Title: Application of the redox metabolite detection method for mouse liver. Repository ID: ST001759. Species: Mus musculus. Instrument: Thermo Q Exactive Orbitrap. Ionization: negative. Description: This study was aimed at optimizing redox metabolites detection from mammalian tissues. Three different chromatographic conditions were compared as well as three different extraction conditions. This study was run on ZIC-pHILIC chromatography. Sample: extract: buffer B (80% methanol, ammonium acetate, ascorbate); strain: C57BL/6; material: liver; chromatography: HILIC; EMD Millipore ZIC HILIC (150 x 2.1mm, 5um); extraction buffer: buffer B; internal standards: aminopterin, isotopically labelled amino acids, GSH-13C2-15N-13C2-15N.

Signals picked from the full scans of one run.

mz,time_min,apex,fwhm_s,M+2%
883.539,1.76,3.8e5,9,-
833.522,1.76,3.4e5,9,-
782.503,1.76,3.1e5,10,15
459.294,1.76,2.6e5,7,-
404.761,1.76,2.3e5,8,-
861.555,1.76,1.9e5,10,13
771.523,1.76,1.7e5,9,-
790.543,1.79,1.8e5,24,-
339.200,1.81,9.9e5,12,5
325.184,1.81,1.8e6,12,4
762.513,1.81,1.6e6,18,-
766.544,1.81,6.9e5,30,-
738.511,1.81,6.3e5,19,-
764.527,1.81,6.0e5,18,-
788.526,1.81,3.0e5,16,-
311.169,1.83,1.6e6,11,4
265.148,1.83,1.0e6,11,-
309.174,1.83,2.1e5,9,-
283.264,1.84,1.2e6,15,-
298.943,1.84,1.1e6,7,6
327.233,1.84,3.2e5,9,-
871.595,1.84,2.0e5,36,-
297.153,1.86,5.5e5,12,6
303.233,1.86,2.8e5,10,-
866.561,1.86,1.7e6,16,30
816.544,1.86,3.7e5,18,-
739.515,1.86,2.8e5,22,30
840.546,1.86,2.8e5,18,-
894.591,1.86,2.3e5,24,-
714.512,1.86,2.3e5,25,18
892.576,1.86,2.0e5,16,-
697.485,1.86,1.5e5,15,-
279.233,1.88,1.1e6,13,-
818.560,1.89,3.2e6,25,-
842.561,1.89,1.8e6,22,-
820.574,1.89,1.4e6,39,-
253.217,1.89,1.3e6,12,2
256.236,1.89,9.2e5,15,-
844.576,1.89,7.9e5,24,-
846.592,1.89,6.6e5,42,-
870.592,1.89,4.2e5,30,-
792.544,1.89,2.4e5,22,-
267.233,1.89,2.2e5,15,-
374.245,1.93,1.5e6,12,3
847.596,1.94,3.1e5,42,-
265.157,1.94,2.2e5,9,-
239.060,1.94,1.5e5,25,-
373.260,1.96,1.5e5,10,-
91.022,1.96,6.2e5,45,-
822.581,1.96,1.8e5,33,-
377.070,1.96,1.6e5,8,-
599.321,1.99,3.1e5,16,-
385.224,1.99,2.4e5,9,-
619.291,1.99,1.9e5,13,-
371.208,2.06,2.3e5,8,-
185.155,2.06,2.6e5,13,-
478.294,2.06,2.2e5,15,-
480.310,2.08,3.2e5,17,-
584.358,2.09,9.6e5,15,-
498.290,2.09,9.4e5,12,3
582.343,2.09,4.0e5,14,-
201.023,2.09,3.9e5,9,-
230.997,2.09,3.4e5,9,5
89.024,2.09,2.7e5,42,-
437.268,2.09,1.9e5,15,-
321.044,2.11,9.4e5,9,4
452.279,2.11,5.2e5,13,4
580.327,2.11,4.3e5,14,-
604.326,2.11,1.5e5,13,-
171.139,2.14,4.4e6,12,-
556.327,2.14,2.7e6,15,6
409.237,2.14,5.8e5,15,4
165.041,2.14,4.5e5,15,-
435.252,2.14,1.8e5,15,-
512.269,2.19,4.1e5,16,-
242.176,2.24,3.8e5,7,-
514.284,2.29,2.7e6,10,4
129.092,2.31,3.7e5,13,-
398.102,2.31,2.7e5,9,26
153.019,2.31,2.0e5,7,-
228.015,2.33,1.9e5,8,-
215.020,2.33,6.3e5,9,-
221.037,2.33,1.7e5,7,32
207.012,2.38,6.0e5,9,-
172.098,2.41,1.4e6,6,-
309.102,2.43,2.2e6,6,5
414.097,2.43,1.3e6,4,32
115.076,2.43,9.8e5,13,-
254.698,2.43,3.3e5,6,-
428.112,2.43,2.5e5,4,33
178.966,2.43,1.8e5,6,-
412.117,2.45,4.7e5,6,34
236.093,2.45,1.6e5,4,-
206.082,2.46,2.8e5,6,-
240.051,2.46,2.6e5,6,-
201.041,2.46,2.5e5,7,-
202.109,2.46,2.4e5,6,-
116.929,2.51,3.7e5,45,-
91.022,2.53,6.1e5,11,-
172.991,2.53,4.0e5,9,-
171.012,2.58,1.6e5,12,-
185.009,2.66,1.4e6,12,-
256.046,2.71,2.2e5,14,-
101.024,2.73,3.3e5,18,-
158.082,2.73,2.0e5,21,-
91.022,2.78,6.6e5,9,-
116.929,2.78,3.3e5,12,-
188.986,2.86,2.9e5,12,-
428.112,2.89,2.6e5,20,-
121.030,2.91,3.9e5,76,-
91.022,2.94,6.3e5,12,-
115.076,2.94,4.7e5,11,-
398.102,2.94,4.0e5,20,-
157.014,3.01,8.3e6,12,1
116.929,3.01,5.1e5,27,-
194.906,3.01,2.3e5,11,-
121.030,3.04,5.3e5,8,-
105.019,3.04,2.6e5,12,-
174.041,3.11,2.4e5,15,-
129.019,3.14,1.5e5,30,-
117.056,3.16,2.4e5,15,-
121.041,3.19,9.7e5,9,-
91.022,3.19,6.0e5,8,-
115.076,3.19,4.2e5,35,-
152.983,3.19,3.1e5,11,-
215.020,3.21,8.2e5,14,-
111.009,3.24,2.5e5,18,-
187.025,3.26,2.1e6,15,1
414.097,3.26,4.8e5,21,31
213.012,3.26,1.8e5,18,-
144.067,3.29,8.2e5,15,-
134.047,3.36,5.3e5,17,-
183.066,3.39,2.2e5,15,-
188.020,3.39,1.5e5,14,-
91.022,3.44,5.3e5,8,-
124.988,3.49,1.9e5,6,-
89.024,3.51,4.5e5,45,-
117.019,3.54,2.5e5,27,-
137.036,3.54,1.7e5,18,-
161.009,3.54,1.5e5,18,-
124.988,3.56,4.7e5,6,-
121.029,3.56,3.4e5,21,-
135.030,3.56,2.8e5,12,-
185.018,3.64,1.8e5,18,-
124.988,3.66,6.5e5,12,-
185.009,3.69,2.8e7,18,1
152.983,3.69,6.5e5,18,-
115.076,3.79,3.9e5,14,-
94.981,3.81,3.1e6,208,-
121.029,3.81,3.2e5,6,-
103.040,3.81,2.9e5,8,-
175.025,3.94,4.4e5,18,-
76.970,3.94,2.9e5,36,-
87.009,3.94,1.7e5,30,-
75.009,3.97,1.4e6,9,-
103.040,3.97,5.9e5,6,-
121.030,3.99,3.3e5,17,-
103.004,4.04,6.9e5,20,-
115.076,4.07,4.1e5,8,-
75.009,4.09,1.6e6,8,-
134.047,4.12,4.3e5,21,-
218.103,4.24,3.8e5,23,-
76.970,4.39,2.9e5,18,-
115.076,4.44,4.0e5,12,-
166.018,4.47,7.5e5,9,-
121.030,4.47,3.3e5,20,-
94.981,4.57,3.0e6,17,-
91.022,4.57,6.2e5,78,-
145.051,4.57,2.4e5,23,-
166.018,4.59,1.1e6,8,-
115.076,4.59,4.1e5,11,-
181.051,4.62,4.0e5,20,-
135.971,4.72,1.1e6,188,-
121.030,4.75,3.2e5,6,-
186.041,4.75,2.0e5,18,-
103.040,4.77,7.0e5,9,-
103.040,4.87,7.9e5,14,-
164.072,4.90,1.2e6,21,-
174.099,4.90,2.4e5,21,-
111.020,4.92,2.7e6,20,-
243.062,4.92,4.6e5,19,-
306.058,4.92,4.2e5,23,-
265.044,4.92,3.7e5,20,-
279.039,4.92,1.9e5,20,-
305.037,4.92,1.7e5,20,-
89.024,4.95,8.4e6,6,-
121.030,4.95,3.3e5,15,-
197.032,4.95,2.2e5,47,-
444.090,5.02,3.0e5,12,-
89.024,5.05,3.7e7,8,-
91.022,5.07,5.9e5,44,-
89.021,5.07,2.8e5,9,-
90.028,5.12,1.5e6,11,-
221.012,5.12,7.8e5,3,-
89.022,5.15,3.9e5,11,-
89.024,5.17,5.7e7,11,-
124.004,5.17,1.8e5,15,-
94.981,5.20,3.1e6,30,-
200.020,5.20,1.5e6,23,-
135.971,5.20,7.9e5,9,-
156.030,5.20,5.6e5,23,-
90.028,5.22,2.0e6,14,-
135.031,5.22,6.4e5,20,-
91.029,5.22,4.2e5,20,-
87.009,5.22,2.1e5,23,-
157.013,5.25,1.6e5,18,-
76.970,5.27,3.0e5,50,-
91.040,5.27,2.5e5,20,-
100.986,5.27,2.5e5,233,-
89.024,5.30,5.9e7,11,-
187.042,5.30,6.0e6,18,1
186.046,5.30,1.5e6,18,28
135.971,5.32,7.9e5,6,-
89.025,5.35,3.8e7,6,-
130.087,5.40,1.2e6,8,-
76.970,5.55,2.6e5,18,-
130.087,5.57,2.1e6,15,-
193.072,5.60,3.5e5,18,-
128.035,5.60,3.2e5,8,-
137.105,5.60,2.0e5,20,-
135.971,5.70,9.9e5,42,-
128.035,5.70,7.8e5,6,-
196.073,5.70,3.3e5,20,-
76.970,5.70,2.6e5,12,-
121.030,5.73,3.4e5,9,-
217.083,5.75,1.8e5,20,-
203.542,5.75,1.7e5,20,-
89.024,5.85,2.0e6,45,-
128.035,5.85,1.1e6,11,-
130.087,5.85,8.5e5,7,-
94.981,5.88,2.8e6,11,-
135.031,5.88,9.8e5,19,-
91.022,5.88,5.8e5,21,-
289.056,5.88,2.5e5,20,-
128.997,5.88,1.7e5,202,-
93.035,5.88,1.6e5,933,-
267.073,5.93,2.6e6,19,-
269.078,5.93,7.9e5,18,-
127.004,5.93,1.6e5,9,-
94.981,5.95,3.0e6,25,-
130.087,5.98,9.8e5,6,-
148.044,6.03,1.6e5,9,-
116.072,6.10,4.7e5,18,-
124.988,6.10,2.3e5,24,-
178.072,6.10,2.2e5,19,-
127.004,6.12,4.0e5,22,-
148.044,6.12,2.2e5,12,-
187.072,6.15,1.6e6,18,-
91.022,6.15,6.0e5,9,-
203.083,6.17,4.8e5,21,-
76.970,6.17,2.8e5,27,-
111.009,6.17,1.9e5,27,-
186.017,6.20,3.9e5,24,-
115.076,6.20,3.9e5,60,-
124.991,6.22,7.7e5,21,5
187.025,6.25,9.6e6,19,1
154.999,6.25,1.5e6,19,-
169.014,6.25,6.8e5,19,-
189.040,6.27,2.2e5,21,-
100.986,6.32,2.4e5,26,-
115.076,6.48,3.4e5,6,-
155.046,6.50,3.4e5,21,-
91.022,6.53,5.7e5,9,-
121.029,6.53,3.3e5,9,-
75.009,6.63,3.2e5,21,-
121.030,6.63,2.9e5,9,-
191.020,6.63,1.5e5,36,-
91.022,6.70,5.8e5,6,-
163.061,6.70,3.3e5,21,-
115.076,6.73,4.1e5,15,-
121.029,6.75,3.4e5,6,-
173.008,6.78,2.0e5,20,-
188.939,6.78,1.7e5,87,-
151.026,6.80,4.7e6,21,-
91.022,6.80,5.7e5,11,4
100.986,6.90,2.4e5,47,-
116.072,6.95,5.9e5,9,-
228.932,6.95,2.0e5,83,-
115.076,6.98,4.0e5,20,-
121.030,6.98,3.2e5,14,-
91.022,7.00,5.8e5,12,-
105.019,7.00,2.8e5,6,-
116.072,7.08,7.8e5,12,-
172.958,7.08,3.6e5,92,-
194.906,7.13,3.0e5,6,-
116.929,7.13,2.9e5,6,-
784.155,7.15,2.6e5,18,-
105.019,7.18,3.4e6,9,-
391.572,7.18,2.6e5,16,-
91.022,7.20,6.0e5,8,-
94.981,7.23,2.8e6,20,-
115.076,7.25,4.0e5,9,-
105.019,7.28,4.4e6,12,1
121.030,7.28,3.2e5,17,-
208.993,7.28,1.6e5,18,-
219.032,7.33,6.4e5,15,-
91.022,7.36,6.0e5,14,-
330.047,7.36,2.0e5,27,-
114.056,7.41,4.0e5,18,-
180.067,7.48,4.8e5,20,-
283.068,7.51,7.3e5,17,-
151.061,7.51,2.0e5,17,-
100.986,7.61,2.3e5,27,-
91.022,7.63,5.7e5,8,-
173.009,7.71,7.3e5,24,-
121.030,7.71,3.2e5,23,-
189.003,7.73,1.8e5,17,-
208.935,7.76,1.5e5,9,-
89.024,7.81,7.9e5,18,-
335.050,7.81,5.4e5,12,-
136.033,7.81,5.3e5,5,-
75.009,7.81,1.8e5,6,-
167.021,7.83,5.9e6,20,1
132.868,7.83,1.9e5,42,-
325.040,7.88,2.2e5,13,-
303.058,7.88,5.1e5,11,3
135.023,7.88,2.2e5,13,-
101.061,7.91,1.8e5,41,-
254.698,7.93,4.0e5,13,-
192.989,7.93,3.1e5,23,-
808.123,7.93,2.6e5,15,14
94.981,7.96,2.7e6,29,-
89.024,7.96,8.4e5,9,-
403.556,7.96,5.7e5,12,-
115.076,7.96,4.2e5,35,-
96.970,7.96,2.2e5,23,-
135.024,7.98,3.6e5,12,-
271.067,7.98,2.9e5,17,-
117.019,8.01,3.0e5,15,-
279.053,8.03,1.3e7,18,2
278.057,8.03,3.2e6,18,-
89.024,8.03,8.5e5,23,-
313.023,8.03,7.1e5,18,-
383.115,8.03,5.4e5,16,-
135.030,8.06,6.4e7,20,1
91.022,8.06,5.9e5,12,-
245.043,8.06,5.5e5,15,-
76.970,8.06,2.8e5,113,-
293.049,8.08,2.9e6,18,2
451.069,8.08,2.4e5,15,-
135.037,8.08,1.6e5,21,-
157.012,8.13,3.1e5,26,-
239.004,8.13,2.8e5,29,-
394.965,8.13,1.5e5,3,-
315.031,8.16,1.6e5,11,-
91.022,8.18,5.8e5,5,4
285.536,8.18,1.9e5,11,-
145.014,8.21,1.9e5,20,-
572.081,8.23,7.3e5,12,-
135.971,8.31,1.2e6,33,-
185.009,8.31,4.8e5,6,-
394.966,8.31,4.1e5,3,8
100.986,8.31,2.0e5,78,-
220.008,8.31,1.6e5,3,-
348.088,8.33,7.5e5,12,4
173.540,8.33,2.0e5,14,-
181.072,8.36,3.2e5,15,-
172.958,8.36,2.4e5,18,-
91.022,8.38,5.4e5,9,-
90.971,8.38,1.9e5,140,-
320.092,8.38,1.9e5,13,-
113.024,8.41,2.7e5,6,-
139.985,8.48,4.8e5,9,-
394.965,8.50,2.9e5,3,11
101.024,8.51,4.3e5,9,-
112.986,8.51,1.6e5,47,-
195.040,8.53,2.2e5,12,-
143.035,8.59,3.1e5,11,-
75.009,8.59,1.8e5,8,-
113.024,8.61,1.3e6,11,-
217.033,8.61,2.3e5,11,-
94.981,8.64,3.0e6,220,-
101.024,8.64,7.1e5,7,-
71.014,8.66,8.8e5,12,-
384.104,8.66,3.4e5,13,-
299.025,8.66,1.5e5,16,-
195.051,8.69,7.3e7,16,1
177.041,8.69,6.0e5,16,-
118.051,8.69,5.8e5,16,-
383.101,8.70,2.4e6,13,-
382.104,8.70,6.2e5,13,-
165.041,8.71,6.0e5,21,-
298.115,8.71,3.0e5,16,-
310.102,8.73,1.6e5,12,-
288.120,8.75,1.2e6,13,-
91.022,8.76,5.3e5,6,-
331.555,8.76,2.1e5,16,-
367.106,8.78,1.2e7,15,3
154.062,8.78,8.2e6,12,1
89.024,8.78,2.5e6,28,-
547.168,8.78,1.0e6,13,7
161.046,8.78,6.7e5,36,-
664.120,8.78,5.7e5,14,-
119.035,8.78,4.5e5,33,-
334.126,8.78,4.4e5,9,-
283.030,8.78,3.7e5,23,6
359.120,8.78,3.7e5,19,5
265.148,8.78,3.6e5,40,-
131.035,8.78,2.8e5,37,-
546.172,8.78,2.7e5,12,-
